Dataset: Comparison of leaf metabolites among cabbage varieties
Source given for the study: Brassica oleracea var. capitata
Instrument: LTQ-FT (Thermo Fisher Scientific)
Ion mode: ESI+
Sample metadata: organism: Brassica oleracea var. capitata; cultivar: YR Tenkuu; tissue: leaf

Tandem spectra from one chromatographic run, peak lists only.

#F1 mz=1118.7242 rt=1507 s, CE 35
over 50%: [681.559	956.609	1007.563]
15 to 50%: [607.189	736.780	831.268]

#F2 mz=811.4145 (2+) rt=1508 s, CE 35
over 50%: [736.601]
15 to 50%: [680.500	679.785	737.504	788.114]
up to 15%: [1164.535	1165.557	722.665	793.239	666.505	665.835	1065.474	1221.584	1066.532	788.964	1222.649	801.703	727.641	994.495	1166.641	723.519	794.160	728.557]

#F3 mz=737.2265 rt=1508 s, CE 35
over 50%: [369.112]
up to 15%: [207.150	351.118]

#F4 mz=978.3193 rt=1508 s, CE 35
over 50%: [737.031]
15 to 50%: [859.087	931.793	959.409	580.064]
up to 15%: [780.835	700.365	831.091	408.842	881.954	961.589	588.606	936.147	765.126]

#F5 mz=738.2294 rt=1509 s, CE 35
over 50%: [369.031	370.117]
15 to 50%: [351.128]
up to 15%: [352.166	207.225	640.601	558.695	576.171	208.160]

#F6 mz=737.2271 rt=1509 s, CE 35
over 50%: [369.087]
up to 15%: [351.022	207.102]

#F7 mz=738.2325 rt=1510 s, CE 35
over 50%: [370.056	369.086]
15 to 50%: [207.138]
up to 15%: [352.028	208.238	351.134	609.747	422.342	626.481	576.132	640.489	257.171]

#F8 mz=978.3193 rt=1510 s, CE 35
over 50%: [736.983	622.383	697.299]
15 to 50%: [699.201	810.355	646.355	753.053	368.947	578.095]
up to 15%: [637.972	554.454]

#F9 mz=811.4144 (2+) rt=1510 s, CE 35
over 50%: [736.590]
15 to 50%: [680.097	737.439	788.106]
up to 15%: [1164.499	722.614	1165.552	1065.482	665.838	793.604	666.516	1221.631	789.084	681.040	1222.559	727.774	801.982	1066.513	994.400	1166.625	723.434]

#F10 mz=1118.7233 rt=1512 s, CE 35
over 50%: [1005.287]
15 to 50%: [682.399	908.646]

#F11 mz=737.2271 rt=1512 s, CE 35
over 50%: [369.012]
up to 15%: [351.218	207.105]

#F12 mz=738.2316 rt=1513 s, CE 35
over 50%: [369.078	370.141]
15 to 50%: [352.072	207.204]
up to 15%: [351.087	719.782	208.236	333.017]

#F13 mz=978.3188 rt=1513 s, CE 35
over 50%: [736.865	960.293]
15 to 50%: [754.291	860.110	367.433	846.635	877.608	779.725	856.364	765.683	957.838	816.582]
up to 15%: [603.266	664.251	556.438	847.490	637.781	866.021	899.678]

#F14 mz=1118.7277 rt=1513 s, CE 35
over 50%: [668.451	711.758]
15 to 50%: [902.442	1060.737	942.661	1100.573	956.280]

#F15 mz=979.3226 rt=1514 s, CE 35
over 50%: [737.238	816.829	951.905	960.129]
15 to 50%: [792.137	767.304	762.667	697.377	592.643	849.580	515.543]
up to 15%: [842.478	451.175]

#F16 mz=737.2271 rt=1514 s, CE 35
over 50%: [369.054]
up to 15%: [351.120	207.099]

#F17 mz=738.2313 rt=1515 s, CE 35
over 50%: [369.050	370.038]
15 to 50%: [351.008]
up to 15%: [207.133	208.222	352.161	558.984]

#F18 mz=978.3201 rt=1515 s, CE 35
over 50%: [924.477	736.744	749.060]
15 to 50%: [463.508	830.083	721.042	581.670	923.147	960.033	959.302	756.381]
up to 15%: [592.590	636.256]

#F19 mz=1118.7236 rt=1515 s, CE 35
over 50%: [882.281]
15 to 50%: [775.045	912.126]
up to 15%: [612.280]

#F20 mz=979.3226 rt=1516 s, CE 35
over 50%: [951.501	941.413	352.223	736.980]
15 to 50%: [749.461	824.614	637.297	780.022	656.708	738.121	670.260	862.325	943.160]
up to 15%: [839.530]

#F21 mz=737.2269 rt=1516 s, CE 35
over 50%: [369.085]
up to 15%: [207.138	351.081]

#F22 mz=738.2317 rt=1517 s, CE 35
over 50%: [369.041	370.143]
up to 15%: [207.125	208.160	352.054	350.890	667.343	292.162]

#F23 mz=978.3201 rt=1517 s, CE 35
over 50%: [885.240	515.509	736.890	904.873]
15 to 50%: [796.328	744.466	553.384	490.399	436.254	715.452	768.152	804.264]
up to 15%: [917.962	425.333	946.108]

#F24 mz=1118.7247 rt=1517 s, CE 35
over 50%: [1088.375]
15 to 50%: [954.172	318.087	1056.841]

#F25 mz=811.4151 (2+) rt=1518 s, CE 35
over 50%: [736.643]
15 to 50%: [680.512	737.475	679.840	788.558	666.140	1165.583]
up to 15%: [722.747	1164.569	793.179	1066.539	1166.614	1065.539	1221.652	802.113	787.881	1222.600	794.090	667.003	723.613	727.651	308.236	456.291	994.485	671.522]

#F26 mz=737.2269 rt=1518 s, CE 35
over 50%: [369.043]
up to 15%: [207.209	351.037]

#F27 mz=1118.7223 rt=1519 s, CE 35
over 50%: [780.059	1100.345	993.877]
15 to 50%: [609.712	502.483]

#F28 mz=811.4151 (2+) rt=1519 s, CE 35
over 50%: [737.012	736.347]
15 to 50%: [680.496	679.845	788.537	722.743	1165.636	666.095	1164.575]
up to 15%: [793.257	1222.586	787.906	1065.554	1066.559	1221.565	794.108	802.073	1166.719	666.947	995.565	308.265	727.847	994.377	728.588]

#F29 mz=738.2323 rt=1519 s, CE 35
over 50%: [369.044	370.143]
up to 15%: [208.235	351.201	352.117	206.951	704.522	681.453	576.204	723.523	566.462	613.579]

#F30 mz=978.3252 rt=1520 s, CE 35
over 50%: [819.553	507.140	541.042]
15 to 50%: [736.964	730.908	798.245	865.057	718.631	644.338	923.683	601.246]

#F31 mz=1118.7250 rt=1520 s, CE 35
over 50%: [1063.702]
15 to 50%: [1038.190	570.719	892.137	682.138	486.421	835.540]
up to 15%: [956.509	938.405]

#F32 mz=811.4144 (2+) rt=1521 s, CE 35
over 50%: [736.643]
15 to 50%: [680.522	679.797	788.174	737.492	1164.599]
up to 15%: [666.130	722.689	1165.562	793.614	1221.615	1065.469	1222.709	994.497	1066.543	1166.579	801.789	727.788	789.067	456.261]

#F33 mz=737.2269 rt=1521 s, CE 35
over 50%: [369.024]
15 to 50%: [351.101]
up to 15%: [207.104	718.804]

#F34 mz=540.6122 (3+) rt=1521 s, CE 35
over 50%: [523.273	368.222	524.157	504.406	400.270	979.159	471.975]
15 to 50%: [423.485	372.286	480.990	513.439	525.204	358.292	522.192	311.483	535.665	485.316	428.227	284.330]
up to 15%: [386.947	476.350	251.117	292.373	243.075]

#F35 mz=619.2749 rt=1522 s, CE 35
over 50%: [575.193	601.205]
15 to 50%: [452.202]
up to 15%: [460.243	496.072	287.209]

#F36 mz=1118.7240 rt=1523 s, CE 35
over 50%: [1040.161]
15 to 50%: [720.334	956.408]
up to 15%: [1100.538	971.398	1082.265	695.470	680.717]

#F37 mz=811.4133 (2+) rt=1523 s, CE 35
over 50%: [736.616]
15 to 50%: [680.083	1164.541	788.070]
up to 15%: [737.518	722.661	666.106	1165.638	681.015	1065.514	793.586	1221.702	801.700	788.893	727.734	1066.522	1222.617	666.943]

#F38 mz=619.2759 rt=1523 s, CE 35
over 50%: [575.167	601.154]
15 to 50%: [452.244]
up to 15%: [460.271]

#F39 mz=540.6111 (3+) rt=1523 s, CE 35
over 50%: [736.487	522.294	398.297	482.781	531.611	486.452]
15 to 50%: [251.098	1037.399	368.351	363.084	566.378	528.339	423.165	512.387	327.584	523.624	440.834	379.005	400.462	409.040	390.192]
up to 15%: [355.168	177.294	292.453]

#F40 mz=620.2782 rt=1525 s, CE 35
over 50%: [602.212	576.273	575.299]
15 to 50%: [601.214	453.307	452.252]
up to 15%: [495.937]
